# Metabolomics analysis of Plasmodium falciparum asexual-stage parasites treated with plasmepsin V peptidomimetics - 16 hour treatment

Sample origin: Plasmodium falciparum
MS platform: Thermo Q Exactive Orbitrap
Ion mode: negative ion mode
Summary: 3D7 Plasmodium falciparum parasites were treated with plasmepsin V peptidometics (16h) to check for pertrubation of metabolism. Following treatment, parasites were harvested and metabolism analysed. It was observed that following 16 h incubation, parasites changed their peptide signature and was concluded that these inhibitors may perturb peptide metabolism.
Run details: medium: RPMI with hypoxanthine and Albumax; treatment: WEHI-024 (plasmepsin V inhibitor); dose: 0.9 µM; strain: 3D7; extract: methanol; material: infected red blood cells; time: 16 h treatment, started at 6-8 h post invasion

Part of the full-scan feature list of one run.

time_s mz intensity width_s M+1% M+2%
811 877.964 5.3e4 11 - -
812 562.036 1.1e5 13 19 -
812 298.862 6.7e4 21 - -
812 840.010 6.6e4 14 32 -
812 748.037 6.0e4 6 - -
813 684.086 2.4e5 14 26 10
813 336.818 1.0e5 22 - -
813 778.009 8.1e4 13 41 -
813 722.042 7.4e4 12 - -
813 292.828 5.5e4 20 - -
814 756.027 3.2e5 12 32 -
814 740.053 1.9e5 13 27 -
814 238.859 8.3e4 22 - -
814 855.983 5.9e4 10 - -
816 793.982 1.0e5 11 41 27
816 340.966 7.1e4 10 - -
816 256.236 6.5e4 191 - -
817 224.056 1.9e5 18 - -
817 758.024 8.3e4 12 - -
818 211.001 1.7e5 16 - -
818 347.120 8.8e4 21 - -
819 844.185 1.4e5 9 41 -
819 274.995 1.1e5 14 - -
819 318.984 8.9e4 11 - -
819 260.905 8.5e4 34 - -
819 259.020 7.9e4 12 - -
819 882.139 6.7e4 10 42 -
819 294.820 6.5e4 10 - -
819 233.007 6.5e4 13 - -
819 773.993 5.8e4 8 - -
820 203.054 1.6e5 15 - -
820 181.088 1.1e5 17 - -
820 356.940 8.2e4 10 - -
820 310.794 8.0e4 10 - -
821 377.130 3.5e5 14 - -
822 294.958 1.1e5 8 - -
822 217.013 1.0e5 5 - -
822 576.031 8.5e4 12 - -
822 212.874 8.3e4 11 - -
822 195.022 7.1e4 10 - -
822 268.984 6.5e4 11 - -
822 263.018 6.5e4 17 - -
822 281.028 6.2e4 13 - -
822 312.792 5.2e4 10 - -
823 239.030 9.0e4 11 - -
823 195.032 8.1e4 16 - -
823 366.892 5.4e4 7 - -
823 292.961 2.0e5 10 - -
823 736.036 1.6e5 13 30 58
823 162.839 1.5e5 6 - -
823 363.151 1.3e5 12 - -
823 330.935 8.9e4 10 - -
823 378.134 6.1e4 13 - -
823 237.029 5.4e4 11 - -
824 163.061 1.3e5 17 - -
824 276.986 6.2e4 13 - -
824 368.890 5.9e4 7 - -
825 255.005 3.4e5 13 - -
825 257.001 1.7e5 11 - -
825 328.937 1.2e5 10 - -
825 228.848 8.7e4 14 - -
825 402.870 8.6e4 8 - -
825 217.083 8.4e4 8 - -
825 404.867 6.1e4 10 - -
825 232.837 5.5e4 8 - -
825 312.963 5.3e4 4 - -
826 217.027 2.0e5 10 - -
826 197.055 1.7e5 23 - -
826 399.128 9.6e4 10 - -
826 487.233 6.8e4 18 - -
826 304.776 5.2e4 6 - -
828 290.981 2.0e5 11 - -
828 364.914 1.6e5 10 - -
828 171.006 1.3e5 13 - -
828 217.077 1.0e5 13 - -
828 440.845 1.0e5 10 - -
828 231.099 6.7e4 15 - -
828 190.883 5.9e4 5 - -
829 318.096 3.4e5 14 12 -
829 366.912 2.0e5 11 - -
829 292.978 1.6e5 10 - -
829 94.925 1.3e5 6 - -
829 368.909 1.0e5 7 - -
830 189.088 1.7e5 15 - -
830 438.846 7.3e4 8 - -
830 516.773 6.0e4 6 - -
830 396.677 5.3e4 21 - -
831 316.724 2.0e5 17 - -
831 292.073 1.3e5 12 - -
831 430.043 1.0e5 14 - -
831 242.791 7.2e4 16 - -
831 96.963 6.3e4 6 - -
831 442.841 6.1e4 8 - -
831 372.689 5.1e4 11 - -
832 314.729 1.3e5 19 - -
832 312.734 6.7e4 17 - -
832 294.069 6.3e4 5 - -
833 217.066 1.9e5 15 - -
833 533.105 1.0e5 11 - -
833 320.747 6.8e4 33 - -
833 168.858 6.6e4 12 - -
834 246.057 2.7e5 24 - -
834 217.089 1.6e5 5 - -
834 217.013 1.4e5 6 - -
834 219.087 6.8e4 9 - -
834 320.718 5.9e4 10 - -
834 560.487 5.2e4 10 - -
835 507.082 3.2e5 11 16 43
835 94.925 1.8e5 11 - -
835 330.077 1.7e5 13 - -
835 412.031 1.5e5 16 - -
835 209.067 1.3e5 15 - -
835 262.759 1.3e5 11 - -
835 318.721 1.3e5 16 - -
835 228.099 1.2e5 14 - -
835 484.556 1.1e5 13 - -
835 556.492 9.2e4 12 - -
835 126.904 7.0e4 9 - -
835 464.591 6.6e4 15 - -
835 108.937 6.3e4 16 - -
835 242.080 5.7e4 11 - -
835 394.651 5.3e4 10 - -
835 545.037 5.3e4 10 - -
836 330.700 2.9e5 16 - -
836 92.928 2.3e5 14 - -
836 408.627 2.0e5 15 - -
836 482.560 1.8e5 10 - -
836 480.562 1.4e5 10 - -
836 410.624 1.3e5 13 - -
836 390.658 1.3e5 12 - -
836 208.935 1.2e5 10 - -
836 96.963 1.1e5 19 - -
836 388.662 7.8e4 13 - -
836 488.236 7.1e4 15 - -
836 237.125 6.9e4 20 - -
836 706.357 5.8e4 10 - -
837 256.767 3.0e5 20 - -
837 239.077 1.6e5 19 - -
837 392.654 8.9e4 15 - -
837 96.978 7.7e4 10 - -
837 540.520 6.2e4 10 - -
837 394.679 5.4e4 10 - -
837 108.899 5.4e4 25 - -
837 338.689 5.3e4 11 - -
838 96.959 1.1e5 11 - -
838 238.801 9.8e4 15 - -
838 404.633 9.8e4 10 - -
838 418.113 8.4e4 12 - -
838 149.009 5.7e4 9 - -
838 166.860 5.7e4 11 - -
839 182.834 3.5e5 21 - -
839 260.761 3.4e5 17 - -
839 406.629 2.4e5 13 - -
839 336.692 2.0e5 15 - -
839 166.028 1.8e5 11 - -
839 248.054 9.8e4 14 - -
839 466.586 8.2e4 11 - -
839 168.025 7.9e4 8 - -
839 554.496 7.1e4 9 - -
839 558.490 6.9e4 11 - -
839 486.554 5.6e4 9 - -
840 132.868 3.2e5 36 - -
840 240.798 1.2e5 13 - -
840 175.061 6.9e4 13 - -
840 208.858 6.9e4 19 - -
840 630.426 6.6e4 7 - -
840 632.423 5.5e4 10 - -
840 244.835 5.3e4 18 - -
840 147.030 5.2e4 7 - -
841 186.829 2.0e5 17 - -
841 305.045 1.8e5 24 - -
841 538.523 6.2e4 12 - -
841 588.690 5.7e4 5 - -
841 462.594 5.3e4 14 - -
842 215.073 1.4e5 10 - -
842 278.054 9.2e4 14 - -
842 662.624 6.8e4 6 - -
842 210.856 5.8e4 13 - -
842 203.984 1.2e5 13 - -
842 438.828 9.8e4 4 - -
842 310.114 9.0e4 12 - -
842 366.893 8.6e4 13 - -
842 112.986 7.5e4 8 - -
843 112.896 3.3e5 23 - -
843 98.974 1.5e5 26 - -
843 92.928 1.1e5 8 - -
843 216.995 8.3e4 13 - -
843 276.092 6.6e4 9 - -
843 440.825 6.5e4 7 - -
843 512.760 6.2e4 9 - -
844 364.895 1.7e5 14 - -
844 174.829 1.1e5 10 - -
844 329.153 1.1e5 16 - -
844 371.219 1.0e5 7 - -
844 193.035 7.3e4 6 - -
844 641.762 6.8e4 12 - -
845 170.833 3.2e5 14 - -
845 169.834 3.0e5 12 - -
845 172.831 2.8e5 11 - -
845 168.836 2.0e5 12 - -
845 288.966 2.0e5 14 - -
845 136.863 2.0e5 25 - -
845 167.837 1.9e5 11 - -
845 171.832 1.2e5 9 - -
845 565.831 1.1e5 8 - -
845 218.067 9.1e4 8 - -
845 514.758 6.9e4 5 - -
845 96.957 5.9e4 10 - -
846 134.865 3.3e5 37 - -
846 92.933 3.1e5 26 - -
846 362.898 1.6e5 14 - -
846 347.075 8.7e4 12 - -
846 322.744 8.3e4 7 - -
846 306.135 8.0e4 7 - -
846 227.202 6.9e4 9 - -
846 389.834 6.8e4 10 - -
846 279.925 6.7e4 11 - -
847 395.096 1.9e5 8 - -
847 290.963 1.8e5 14 - -
847 168.036 1.4e5 12 - -
847 663.088 9.5e4 7 - -
847 160.842 8.7e4 20 - -
847 164.869 7.5e4 7 - -
847 453.942 6.8e4 7 - -
848 382.009 2.4e5 11 - -
848 493.895 2.2e5 11 - -
848 567.828 2.0e5 11 - -
848 246.814 1.5e5 20 - -
848 162.839 9.3e4 6 - -
849 491.897 2.2e5 12 - -
849 113.952 1.1e5 6 - -
849 254.079 1.0e5 7 - -
849 87.009 9.0e4 6 - -
849 230.008 8.0e4 12 - -
849 313.904 7.6e4 8 - -
849 306.010 6.8e4 7 - -
850 136.892 2.5e5 37 - -
850 215.061 2.5e5 15 - -
850 306.040 2.2e5 13 - -
850 153.037 1.2e5 13 - -
850 215.078 1.1e5 6 - -
850 135.895 1.1e5 37 - -
850 134.944 9.5e4 11 - -
850 569.826 8.7e4 8 - -
851 248.811 1.3e5 20 - -
851 252.988 1.2e5 14 - -
851 315.902 1.1e5 10 - -
851 192.968 8.0e4 12 - -
852 205.992 2.1e5 12 - -
852 132.946 2.1e5 14 - -
852 172.882 2.0e5 17 - -
852 174.879 9.1e4 15 - -
852 366.109 8.9e4 6 - -
852 277.928 8.8e4 12 - -
852 651.117 8.7e4 8 - -
852 284.268 7.3e4 30 - -
852 353.857 7.0e4 7 - -
852 598.028 6.7e4 6 - -
853 419.963 2.3e5 12 - -
853 288.066 9.4e4 11 - -
853 433.052 8.3e4 8 - -
853 401.991 6.2e4 5 - -
853 190.892 6.0e4 15 - -
854 367.106 3.4e5 11 13 -
854 214.998 2.0e5 9 - -
854 306.018 1.4e5 8 - -
854 328.059 1.4e5 15 - -
854 215.074 1.4e5 4 - -
854 613.162 1.2e5 9 - -
854 306.146 1.0e5 5 - -
854 144.946 8.6e4 12 - -
854 234.882 7.7e4 18 - -
854 455.920 6.2e4 7 - -
854 217.070 6.1e4 8 - -
854 212.874 5.5e4 8 - -
855 524.095 1.2e5 10 - -
855 443.989 8.4e4 10 - -
855 256.236 7.9e4 26 - -
855 143.046 7.7e4 6 - -
855 219.979 6.4e4 6 - -
855 562.052 6.3e4 10 - -
856 381.988 2.9e5 12 8 -
856 241.951 1.2e5 13 - -
856 243.948 7.2e4 7 - -
856 481.945 6.8e4 7 - -
856 475.102 6.1e4 6 - -
856 116.944 5.2e4 14 - -
857 228.039 1.3e5 10 - -
857 310.794 1.3e5 12 39 -
857 230.846 1.1e5 14 - -
857 299.088 9.7e4 8 - -
857 199.170 7.7e4 46 - -
857 240.039 7.1e4 8 - -
857 348.082 6.7e4 10 - -
857 341.907 5.2e4 7 - -
857 228.848 2.0e5 18 - -
857 305.930 1.0e5 11 - -
857 136.999 8.9e4 29 - -
857 186.029 8.3e4 9 - -
857 329.975 7.9e4 8 - -
857 274.835 5.4e4 6 - -
858 223.985 2.1e5 10 - -
858 272.838 1.0e5 13 - -
858 367.931 7.7e4 9 - -
858 383.986 7.0e4 9 - -
859 218.007 9.8e4 9 - -
859 168.043 9.7e4 14 - -
860 267.975 2.0e5 12 - -
860 312.792 9.0e4 9 60 -
860 116.951 7.0e4 9 - -
860 405.886 6.6e4 6 - -
860 372.794 5.6e4 8 - -
860 127.051 5.2e4 6 - -
861 329.930 5.9e4 13 - -
862 250.093 9.6e4 13 - -
863 188.056 9.0e4 23 - -
863 344.016 7.9e4 10 - -
864 192.018 2.5e5 20 - -
864 122.985 8.5e4 13 - -
864 152.012 7.3e4 10 - -
864 519.884 6.2e4 8 - -
865 196.926 2.3e5 13 - -
865 282.015 1.7e5 12 - -
865 381.969 1.5e5 11 - -
865 100.986 1.1e5 38 - -
865 570.388 7.0e4 12 - -
865 142.917 5.6e4 10 - -
866 224.166 8.6e4 19 - -
866 200.942 7.4e4 12 - -
866 116.968 7.0e4 17 - -
867 258.982 1.0e5 23 - -
867 247.985 7.8e4 14 - -
868 160.936 6.5e4 14 - -
868 140.919 5.9e4 17 - -
869 531.255 3.2e5 16 31 90
869 261.073 2.4e5 11 13 -
869 276.854 1.1e5 19 - -
869 736.644 8.4e4 12 - -
870 246.062 1.8e5 14 - -
870 110.985 1.3e5 13 - -
870 574.686 1.1e5 15 - -
870 260.980 9.1e4 24 - -
870 612.642 8.7e4 12 - -
870 676.643 5.8e4 16 - -
871 712.599 5.3e4 10 - -
871 597.739 5.2e4 11 - -
872 196.055 1.2e5 14 - -
872 116.951 1.0e5 15 - -
872 146.026 9.4e4 8 - -
872 116.945 7.1e4 5 - -
872 757.426 6.8e4 14 - -
872 650.599 5.4e4 10 - -
873 94.981 2.7e5 33 7 -
873 534.256 9.4e4 16 - -
873 125.018 5.5e4 13 - -
874 285.049 9.4e4 15 - -
874 383.065 7.2e4 14 - -
875 116.968 1.1e5 22 - -
875 516.880 8.1e4 20 - -
875 322.917 5.9e4 9 - -
875 759.425 5.2e4 7 - -
875 325.184 5.2e4 10 - -
875 421.870 3.0e5 15 13 -
875 321.131 2.1e5 13 9 -
875 521.826 9.7e4 12 - -
875 659.739 5.5e4 9 - -
876 323.912 2.3e5 15 8 -
876 166.023 1.6e5 43 - -
876 146.056 1.3e5 11 - -
876 147.043 1.0e5 12 - -
876 559.783 9.2e4 8 - -
876 461.824 7.5e4 10 - -
876 305.940 7.4e4 7 - -
876 202.004 6.0e4 16 - -
876 718.791 5.3e4 20 - -
876 359.086 5.1e4 7 - -
876 561.782 5.1e4 6 - -
877 377.880 1.5e5 13 - -
877 168.028 9.9e4 14 - -
877 267.963 8.2e4 11 - -
877 598.384 7.7e4 6 - -
877 141.974 7.5e4 11 - -
877 351.924 5.3e4 5 - -
878 331.055 3.2e5 10 13 -
878 102.056 2.9e5 15 - -
878 369.011 2.4e5 9 - -
878 459.826 1.8e5 15 - -
878 285.956 1.1e5 12 - -
878 383.915 8.9e4 12 - -
878 95.014 7.5e4 13 - -
878 162.049 7.0e4 14 - -
878 311.990 6.3e4 11 - -
878 144.038 6.0e4 17 - -
878 582.085 5.8e4 9 - -
879 406.966 1.5e5 10 - -
879 423.868 9.5e4 15 - -
879 293.979 8.7e4 12 - -
880 402.021 2.5e5 12 - -
880 326.109 2.4e5 11 - -
880 281.979 2.2e5 12 - -
